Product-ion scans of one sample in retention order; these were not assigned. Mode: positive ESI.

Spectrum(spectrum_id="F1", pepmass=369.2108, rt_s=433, data=[(274.1808, 10000), (367.3519, 7238), (171.0382, 5746), (322.0831, 5746), (109.1036, 5533), (104.0686, 5321), (348.2642, 5321), (131.0175, 5108), (311.2992, 5108), (95.0844, 4684), (132.0172, 4684), (139.0735, 4684), (315.8292, 4469), (249.1403, 4256), (93.0723, 4044), (280.9095, 3831), (292.1356, 3619), (330.1705, 3619), (367.2100, 3619)])

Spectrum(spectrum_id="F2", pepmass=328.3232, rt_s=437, data=[(328.3249, 10000), (207.1302, 1071), (267.2732, 1042), (311.2459, 1042), (311.2895, 893), (311.3264, 893), (313.7594, 774), (90.9793, 714), (268.9421, 714), (230.8768, 685), (227.1406, 655), (312.3085, 625), (98.9857, 595), (163.0996, 595), (195.9757, 565), (97.0986, 536), (218.0475, 536), (135.0056, 506), (287.0097, 506), (289.0084, 506), (326.2025, 476)])

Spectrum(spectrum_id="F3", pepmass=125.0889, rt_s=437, data=[(102.9681, 10000), (115.9633, 8215), (116.9736, 6788)])

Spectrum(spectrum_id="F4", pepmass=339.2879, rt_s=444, data=[(339.2863, 10000), (337.1054, 8374), (337.2694, 1870), (337.1491, 569), (299.1328, 520), (307.2966, 504), (95.0838, 488), (184.0781, 488), (211.1767, 488), (313.3593, 488), (337.2214, 488), (140.0740, 471), (153.1252, 455), (281.1334, 455), (190.0106, 341), (264.2394, 341), (294.0116, 341), (298.3097, 325), (337.2007, 325), (218.9384, 309), (138.1352, 293)])

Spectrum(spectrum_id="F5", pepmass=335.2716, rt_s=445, data=[(122.1097, 10000), (167.0320, 9525), (204.1412, 7142), (200.8690, 6429), (240.1753, 6191), (243.8929, 5238), (295.1632, 5000), (223.2060, 4287), (171.1030, 4046), (195.1310, 3809), (333.2724, 3809)])

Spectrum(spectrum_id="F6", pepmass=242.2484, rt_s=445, data=[(85.1006, 10000), (206.1316, 7270), (200.2047, 6590), (145.9890, 5906), (228.9323, 5000), (184.1188, 4545), (146.0972, 3635), (217.1534, 3635)])

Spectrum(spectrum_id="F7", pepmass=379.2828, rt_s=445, data=[(379.2841, 10000), (118.0892, 2561), (117.8963, 1281), (105.0717, 1142), (179.0963, 1107), (306.2470, 1038), (204.0264, 969), (332.2269, 934), (303.1835, 831), (184.0739, 796), (321.3181, 796), (154.9998, 692), (233.0288, 692), (243.0627, 692), (169.0332, 657), (319.2198, 657), (309.9260, 588), (189.1620, 554), (339.3226, 554)])

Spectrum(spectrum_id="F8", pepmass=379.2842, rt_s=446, data=[(379.2863, 10000), (331.2192, 877), (194.0987, 711), (362.1538, 687), (116.0708, 663), (348.9408, 640), (282.2889, 569), (118.0877, 545), (179.1495, 474), (295.9904, 474), (199.9405, 450), (339.2949, 450), (377.2008, 427), (305.2505, 403)])

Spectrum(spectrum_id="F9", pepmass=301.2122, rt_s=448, data=[(301.2133, 10000), (258.2545, 1925), (276.2595, 872), (240.2423, 709), (81.0755, 466), (85.0991, 436), (137.1352, 436), (124.1201, 425), (277.2770, 375), (261.3266, 334), (174.0991, 294), (242.0648, 284), (259.2487, 284), (113.0638, 263), (275.2575, 263), (299.2561, 253), (97.0633, 243), (83.0744, 233), (245.0656, 233), (255.9864, 233), (136.1236, 223), (182.1627, 223)])

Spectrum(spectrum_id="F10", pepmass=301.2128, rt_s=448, data=[(301.2122, 10000), (258.2531, 2350), (240.2452, 428), (276.2640, 348), (257.2485, 337), (131.1058, 297), (239.2405, 274), (187.1693, 268), (180.2022, 257), (154.1294, 251), (164.1534, 205), (275.2597, 205), (83.0532, 194), (126.1068, 177), (135.1030, 177), (255.0101, 171), (281.8491, 171), (123.1164, 160), (91.0664, 154), (259.2498, 154), (104.0759, 148), (269.1418, 148)])

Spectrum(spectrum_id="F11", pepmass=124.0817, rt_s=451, data=[(107.0608, 10000)])

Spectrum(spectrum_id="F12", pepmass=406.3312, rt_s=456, data=[(406.3338, 10000), (360.3301, 756), (241.0579, 709), (362.3358, 662), (392.9814, 662), (99.0461, 615), (171.1647, 615), (285.1743, 615), (393.3169, 615), (404.3983, 615), (184.0762, 591), (277.1446, 567), (358.2283, 567), (84.0807, 544), (223.2333, 544), (237.1147, 520), (361.3222, 520), (247.2405, 497), (264.2760, 497), (240.0398, 449), (124.0786, 425), (357.2415, 425)])

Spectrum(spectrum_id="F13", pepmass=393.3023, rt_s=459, data=[(393.3009, 10000), (391.3131, 1428), (132.1030, 1089), (86.0979, 992), (377.3250, 992), (357.2123, 823), (260.1458, 726), (155.1000, 654), (177.1021, 629), (376.6955, 629), (208.8991, 605), (255.1627, 581), (306.2468, 581), (124.9348, 557), (263.0571, 557), (391.3757, 557), (171.0812, 533), (351.2518, 508), (221.2230, 484), (371.2390, 484), (305.2570, 460), (248.9888, 412)])

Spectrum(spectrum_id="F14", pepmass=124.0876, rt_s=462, data=[(124.0877, 10000), (118.9702, 268)])

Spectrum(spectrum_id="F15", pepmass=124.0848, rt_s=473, data=[(124.0872, 10000), (115.9649, 153), (84.0658, 111), (83.0604, 100)])

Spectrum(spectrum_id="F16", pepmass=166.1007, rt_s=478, data=[(166.0987, 10000), (124.0871, 5059), (125.0721, 1222), (148.0846, 959), (80.9465, 489), (81.0395, 451), (125.0496, 451)])

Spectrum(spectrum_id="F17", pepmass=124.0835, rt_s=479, data=[(124.0868, 10000), (115.9658, 152)])

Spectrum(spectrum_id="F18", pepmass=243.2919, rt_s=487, data=[(184.8813, 10000), (243.2886, 8509), (107.9675, 5957), (162.1055, 4681), (228.9057, 3616)])

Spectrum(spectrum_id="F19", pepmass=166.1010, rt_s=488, data=[(166.0973, 10000), (124.0867, 7920), (125.0852, 1854), (150.9986, 731), (107.0571, 674), (150.0475, 646), (141.9518, 590), (150.0668, 590), (83.0678, 534), (152.1055, 450)])

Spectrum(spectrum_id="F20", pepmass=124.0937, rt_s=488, data=[(116.9727, 10000), (115.9613, 9287)])

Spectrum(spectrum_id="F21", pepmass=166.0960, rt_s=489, data=[(124.0881, 10000), (166.0970, 8730), (125.0807, 2444), (148.0908, 1365), (121.0760, 952), (84.0464, 889), (150.0609, 698), (147.0458, 635), (81.0429, 603), (149.0703, 571), (142.9717, 540)])

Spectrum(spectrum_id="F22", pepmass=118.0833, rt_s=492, data=[(76.9255, 10000), (94.9453, 10000)])

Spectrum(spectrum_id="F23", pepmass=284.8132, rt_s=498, data=[(90.9768, 10000), (283.1490, 6308), (85.0648, 5998), (240.8783, 4614), (84.0816, 4307), (276.0043, 3845), (123.0904, 3692), (251.9096, 3537), (138.1380, 3385), (164.1570, 3385), (242.2939, 3385), (80.9476, 3230), (232.1525, 3230), (137.1323, 3075), (97.1035, 2923), (111.1179, 2923), (223.1546, 2923), (279.9076, 2616), (283.1100, 2616)])

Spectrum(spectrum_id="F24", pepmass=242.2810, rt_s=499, data=[(242.2845, 10000), (83.0785, 567), (79.0545, 431), (182.8937, 431), (184.8867, 431), (134.9857, 385), (135.0322, 385), (224.1030, 363)])

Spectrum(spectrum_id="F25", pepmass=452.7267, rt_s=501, data=[(436.4166, 10000), (268.3008, 2920), (270.3185, 2222), (437.4239, 1619), (184.1372, 1428), (271.3195, 1301), (203.1267, 1206), (438.4230, 1206), (287.1592, 920), (121.1012, 825), (138.1317, 762), (155.0171, 762), (139.1324, 698), (184.8902, 698), (186.0211, 698), (282.2176, 698), (299.2602, 698), (345.2469, 698), (156.0781, 667), (224.8691, 635), (346.8622, 635), (451.1973, 635)])

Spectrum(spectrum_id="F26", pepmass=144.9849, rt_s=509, data=[(121.9668, 10000), (104.0460, 1276), (131.9605, 786), (85.0403, 773), (121.9209, 368), (128.0694, 270), (123.9694, 258), (87.0180, 245), (121.8436, 233), (121.9451, 233), (123.9513, 221)])

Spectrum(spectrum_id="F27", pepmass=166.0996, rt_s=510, data=[(166.0989, 10000), (124.0879, 7676), (125.0912, 1497), (125.0745, 1478), (148.0886, 528), (84.0404, 475), (107.0641, 423), (120.0655, 352), (147.0892, 352)])

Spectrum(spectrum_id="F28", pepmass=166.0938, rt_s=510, data=[(124.0867, 10000), (83.0590, 1845), (107.0612, 1550), (74.9916, 1513), (150.0749, 1439), (148.0869, 1365), (84.0435, 1107), (153.9602, 997), (132.0166, 849), (93.0687, 775), (125.0959, 775), (98.0615, 627)])

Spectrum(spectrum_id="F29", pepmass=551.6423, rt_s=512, data=[(298.3462, 10000), (190.9032, 4222), (296.3308, 4149), (384.7451, 3410), (282.2938, 2816), (549.2960, 2519), (186.1240, 2444), (278.2107, 2371), (280.3043, 2371), (173.1532, 2297), (413.2658, 2297), (81.0324, 2149), (383.1750, 2149), (185.8902, 2075), (409.2634, 2075), (447.2243, 2000), (226.9526, 1927), (546.1133, 1927), (457.2346, 1852), (549.1175, 1778), (196.8621, 1630), (444.1808, 1630)])

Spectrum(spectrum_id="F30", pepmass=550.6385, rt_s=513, data=[(298.3490, 10000), (282.2745, 3228), (496.8214, 2645), (548.3909, 2539), (190.9003, 2486), (487.3693, 1957), (313.2695, 1852), (527.0225, 1852), (218.9131, 1799), (273.1893, 1799), (80.9476, 1745), (355.8092, 1693), (175.1163, 1587), (81.0324, 1481), (101.0976, 1481), (299.3629, 1481), (417.9633, 1481), (548.3441, 1481), (255.1360, 1429), (548.9558, 1429), (203.1323, 1376), (319.2379, 1376)])

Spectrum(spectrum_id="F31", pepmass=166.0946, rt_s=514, data=[(124.0875, 10000), (125.0964, 1213), (120.0699, 676), (123.9953, 583), (150.0668, 513), (164.1174, 420), (109.1041, 396)])

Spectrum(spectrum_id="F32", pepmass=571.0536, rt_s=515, data=[(571.0524, 10000), (568.5617, 1517), (382.7606, 1414), (175.0544, 1379), (312.3212, 1379), (409.2563, 1241), (554.3557, 1241), (184.8920, 1172), (214.0039, 1172), (83.0503, 1138), (392.8953, 1138), (203.0951, 1035), (284.8287, 1035), (267.1783, 966), (553.4261, 966), (189.0101, 931), (200.9064, 897), (273.1656, 862), (137.0960, 828), (361.8552, 828), (439.1393, 828), (300.2921, 793)])

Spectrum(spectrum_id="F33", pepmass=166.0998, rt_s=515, data=[(124.0877, 10000), (166.0981, 6372), (125.0899, 1327), (151.0077, 972), (148.0830, 877), (153.8797, 853), (108.0459, 782), (125.0326, 735), (125.0442, 711), (126.0982, 569), (85.0353, 474)])

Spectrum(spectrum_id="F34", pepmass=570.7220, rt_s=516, data=[(570.7199, 10000), (81.0311, 1241), (568.5626, 1199), (186.1273, 1100), (175.1322, 861), (567.5638, 705), (223.1519, 621), (140.0700, 592), (378.3297, 508), (253.9079, 465), (333.9790, 465), (568.2419, 465), (237.0561, 451), (286.8552, 451), (300.3235, 451), (360.7851, 437), (380.7522, 437), (567.6266, 437), (127.1159, 423), (282.2722, 423), (466.9384, 423), (553.4713, 423)])

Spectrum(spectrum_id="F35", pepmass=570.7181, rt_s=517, data=[(570.7196, 10000), (568.5659, 838), (568.3832, 533), (117.0936, 444), (300.2894, 434), (146.1294, 424), (389.2427, 424), (482.7706, 414), (554.5204, 395), (505.5257, 385), (273.1862, 375), (283.2892, 365), (414.7838, 355), (559.4133, 355), (294.9393, 345), (331.7412, 345), (569.0449, 345), (184.8915, 335), (233.1766, 325), (244.8429, 325), (186.1286, 306), (267.1704, 296)])

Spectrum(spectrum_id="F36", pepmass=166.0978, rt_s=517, data=[(124.0879, 10000), (166.0994, 7163), (148.0890, 1014), (125.0840, 929), (125.0698, 878), (84.0447, 861), (81.0447, 558), (133.0306, 524), (123.0791, 473), (124.9622, 473), (121.0765, 456), (124.0521, 405), (149.0777, 372), (82.0648, 338)])

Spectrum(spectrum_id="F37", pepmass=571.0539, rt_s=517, data=[(571.0535, 10000), (186.1252, 646), (567.5596, 481), (81.0316, 466), (117.0901, 445), (203.1319, 409), (80.9444, 344), (283.2610, 337), (216.1492, 323), (169.0372, 309), (331.2292, 309), (568.5640, 309), (200.9520, 287), (247.8369, 287), (452.8708, 280), (184.8889, 273), (515.2072, 251), (565.8520, 244), (569.3819, 244), (565.5923, 237), (135.1164, 230), (331.1746, 222)])

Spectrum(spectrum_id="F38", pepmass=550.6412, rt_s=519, data=[(298.3484, 10000), (299.3525, 3273), (449.5161, 3273), (493.0371, 3273), (548.3248, 3273), (211.0428, 2818), (206.1400, 2727), (402.7579, 2636), (138.1371, 2545), (177.1237, 2545), (547.3432, 2545), (146.1718, 2363), (414.7502, 2363), (548.0125, 2363), (421.1353, 2272), (382.9811, 2181), (484.4156, 2181), (368.7552, 2091), (481.1343, 2091), (117.0928, 2000), (175.1265, 2000), (231.0075, 2000)])

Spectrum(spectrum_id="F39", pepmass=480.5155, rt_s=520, data=[(480.5121, 10000), (236.2400, 2375), (118.9722, 1406), (264.2679, 1406), (464.4468, 1156), (441.3019, 1125), (478.5042, 969), (121.1099, 938), (197.0692, 938), (153.0909, 750), (252.2716, 719), (255.0859, 719), (264.1688, 719), (311.1890, 656), (231.0184, 625), (247.0535, 594), (299.2084, 594), (435.9370, 594), (139.0732, 562), (284.2883, 562), (256.2687, 531), (368.7885, 531)])

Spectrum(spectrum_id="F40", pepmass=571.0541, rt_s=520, data=[(571.0573, 10000), (81.0324, 1094), (568.5665, 847), (186.1269, 584), (311.3054, 452), (547.2797, 403), (300.2831, 395), (233.1714, 329), (162.9070, 312), (227.8228, 312), (244.1694, 288), (325.2326, 288), (555.7130, 280), (273.1960, 255), (332.0019, 255), (467.3096, 255), (569.4321, 255), (140.0517, 238), (175.1375, 214), (201.0749, 214), (215.1419, 214), (506.6665, 214)])

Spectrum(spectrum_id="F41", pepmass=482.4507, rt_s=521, data=[(480.5174, 10000), (264.2687, 4028), (464.4481, 2739), (465.4519, 2164), (80.9475, 2000), (236.2369, 1616), (282.2838, 1561), (256.2687, 1534), (343.2250, 1178), (466.4582, 959), (191.8984, 876), (228.0766, 850), (121.1052, 822), (133.0885, 822), (197.0671, 795), (208.2000, 795), (265.2548, 795), (447.4181, 767), (299.2457, 740), (162.1098, 712), (340.9070, 685), (194.0458, 657)])

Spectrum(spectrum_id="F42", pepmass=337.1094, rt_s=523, data=[(337.1060, 10000), (269.1362, 573), (169.0302, 502), (279.1629, 484), (203.0952, 430), (235.1319, 430), (179.0983, 412), (275.1257, 412), (85.0940, 394), (184.8755, 376), (243.0549, 358), (152.0081, 305), (240.2374, 305), (335.2259, 305)])

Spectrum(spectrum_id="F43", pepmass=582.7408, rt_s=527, data=[(244.1673, 10000), (117.0908, 9727), (81.0303, 7549), (215.1492, 7007), (186.1253, 6123), (80.9476, 5239), (247.8279, 4014), (273.1903, 4014), (175.1322, 3945), (115.0734, 3264), (263.2293, 3062), (302.2072, 3062), (118.0962, 2925), (184.8929, 2722), (346.7820, 2585), (349.8172, 2585), (187.1428, 2517), (258.1654, 2517), (371.2440, 2517), (107.9673, 2380), (267.1725, 2245), (291.2018, 2245)])

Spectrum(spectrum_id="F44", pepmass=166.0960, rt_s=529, data=[(166.0977, 10000), (124.0877, 7227), (125.0701, 675), (125.0892, 657), (121.9752, 511), (146.9173, 511), (107.0584, 438), (150.0690, 402)])

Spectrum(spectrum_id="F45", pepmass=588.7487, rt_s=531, data=[(438.2776, 10000), (326.2966, 9076), (81.0317, 8705), (447.2954, 8519), (570.6448, 8333), (286.9041, 7776), (354.6923, 7776), (170.0329, 7224), (175.1295, 7038), (90.9789, 6852), (557.0980, 6852), (567.4257, 6852), (184.8913, 6667), (287.1877, 6481), (586.4979, 6481), (249.9289, 6295), (545.3784, 6295), (215.1481, 6109), (494.8442, 6109), (462.1284, 5924)])

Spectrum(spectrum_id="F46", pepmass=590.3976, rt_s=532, data=[(587.5488, 10000), (590.4037, 6167), (588.5519, 4612), (186.1251, 535), (81.0312, 306), (117.0930, 260), (588.4033, 224), (311.2139, 216), (587.4031, 213), (291.2193, 202)])

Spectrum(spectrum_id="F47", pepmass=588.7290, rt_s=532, data=[(81.0315, 10000), (505.3241, 7977), (408.7778, 7840), (99.0793, 7031), (467.3083, 6893), (491.2944, 6760), (186.1249, 6622), (304.2265, 6084), (447.2837, 6084), (235.0682, 5542), (581.7541, 5542), (273.1037, 5408), (343.1628, 5408), (352.8021, 5271), (184.8905, 5137), (581.9078, 5137), (566.8798, 5000), (587.0387, 5000), (193.0896, 4866), (212.1426, 4866), (233.1754, 4866), (244.1738, 4866)])

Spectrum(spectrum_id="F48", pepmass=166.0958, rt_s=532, data=[(166.0997, 10000), (124.0870, 6963), (131.0533, 525), (83.9850, 475), (125.0687, 463), (148.0877, 463), (124.0625, 312), (84.0433, 287), (109.0500, 262), (164.0290, 262)])

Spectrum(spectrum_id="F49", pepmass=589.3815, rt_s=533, data=[(587.5506, 10000), (117.0888, 394), (175.1383, 290), (81.0316, 274), (215.1475, 246), (186.1266, 205)])

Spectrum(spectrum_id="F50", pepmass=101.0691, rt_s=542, data=[(101.0716, 10000), (100.1144, 1714), (100.0745, 1116), (100.6574, 330)])

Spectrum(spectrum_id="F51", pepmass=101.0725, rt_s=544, data=[(101.0710, 10000), (83.0857, 633), (82.0648, 225)])

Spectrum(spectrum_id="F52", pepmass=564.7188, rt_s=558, data=[(564.7179, 10000), (226.9530, 9036), (310.3130, 7145), (158.9641, 5578), (282.2778, 4654), (262.2580, 4146), (561.3258, 4146), (544.5025, 4010), (80.9485, 3457), (90.9783, 3041), (352.7937, 2995), (311.3184, 2027), (206.1362, 1843), (430.9146, 1843), (283.2715, 1797), (280.2542, 1751), (348.8769, 1520), (450.3059, 1520), (300.1969, 1382), (517.3383, 1382), (294.9420, 1336), (367.2077, 1336)])

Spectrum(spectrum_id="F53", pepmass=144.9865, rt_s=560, data=[(121.9664, 10000), (131.9621, 1063), (122.9693, 308), (123.9665, 244), (117.9762, 216)])

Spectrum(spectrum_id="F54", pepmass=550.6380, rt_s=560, data=[(550.6301, 10000), (298.3441, 1052), (216.9182, 247), (299.3451, 222), (90.9827, 189), (345.2098, 172), (506.5128, 151), (226.9550, 147), (200.1293, 134), (300.3581, 134), (343.1802, 134), (536.5032, 134), (291.9639, 126), (458.5312, 126), (380.9746, 122), (381.1979, 122), (241.0244, 113), (361.1179, 113), (472.9610, 105), (158.9666, 101), (87.0421, 96), (456.9806, 96)])

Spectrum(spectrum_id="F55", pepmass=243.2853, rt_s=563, data=[(243.2890, 10000), (107.9650, 5917), (106.9479, 5485), (199.1071, 4840), (238.8845, 2905), (124.0860, 2473), (179.9828, 2473), (82.9442, 2367), (142.9806, 1720), (201.0525, 1720)])

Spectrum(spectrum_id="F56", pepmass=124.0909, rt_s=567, data=[(124.0873, 10000), (83.0609, 120), (84.0627, 53)])

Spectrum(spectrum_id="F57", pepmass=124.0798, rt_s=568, data=[(119.0623, 10000), (115.9633, 9655), (85.0431, 8965), (107.0612, 8965), (110.9444, 8620)])

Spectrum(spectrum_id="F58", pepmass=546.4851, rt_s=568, data=[(546.4802, 10000), (298.3513, 5176), (270.1084, 2896), (132.9857, 2456), (391.2270, 2456), (487.3151, 2368), (126.0953, 2280), (435.2723, 2280), (491.3484, 2280), (544.4745, 2280), (243.9468, 2106), (544.2776, 2106), (112.8685, 2018), (209.1159, 2018), (411.0044, 2018), (511.4094, 2018), (544.4061, 2018), (544.5081, 2018), (282.0361, 1930), (349.2104, 1930), (543.4083, 1930), (137.0577, 1842)])

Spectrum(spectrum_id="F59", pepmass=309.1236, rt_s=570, data=[(270.2897, 10000), (239.0889, 6877), (123.0411, 4583), (195.9741, 4375)])

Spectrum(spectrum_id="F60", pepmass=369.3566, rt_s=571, data=[(369.3531, 10000), (147.1135, 1222), (119.0867, 1090), (243.2114, 1071), (109.1014, 1034), (189.1624, 959), (165.1613, 921), (287.2767, 902), (367.1621, 827), (133.1023, 789), (187.1496, 771), (109.0726, 695), (123.1170, 695), (193.1895, 677), (204.1840, 620), (196.1214, 602), (175.1522, 564), (353.0150, 526), (135.1130, 508), (179.1786, 508), (301.2090, 508), (160.1198, 489)])

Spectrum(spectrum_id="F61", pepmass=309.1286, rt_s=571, data=[(309.1324, 10000), (307.1835, 938), (272.8912, 859), (263.9614, 781), (237.1170, 729), (207.0989, 703), (307.2117, 703), (238.0351, 677), (158.9619, 625), (172.9821, 625), (266.1424, 625), (140.9683, 547), (240.9637, 495), (271.2833, 443), (140.9015, 417), (234.0846, 417)])

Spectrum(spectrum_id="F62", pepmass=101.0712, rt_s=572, data=[(101.0706, 10000), (83.0856, 1694)])

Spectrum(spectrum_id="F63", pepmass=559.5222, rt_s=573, data=[(226.9500, 10000), (158.9684, 4717), (495.7599, 3932), (286.8226, 3820), (537.7805, 3594), (184.8853, 3482), (222.9501, 3370), (284.8195, 3370), (492.8624, 3370), (156.9916, 3146), (184.9741, 3146), (206.1445, 3146), (457.2292, 3146), (261.1808, 3032), (556.2723, 3032), (276.9737, 2920), (302.7085, 2920), (208.9821, 2808), (493.0273, 2808), (421.9221, 2696), (520.3517, 2696), (158.9382, 2584)])

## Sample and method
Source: Homo sapiens
Instrument: impact
Method: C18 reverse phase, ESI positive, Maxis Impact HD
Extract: ethanol-water (9:1)
Material: feces
Time: day 18
Clinical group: healthy
Project: Malawi Legume Study
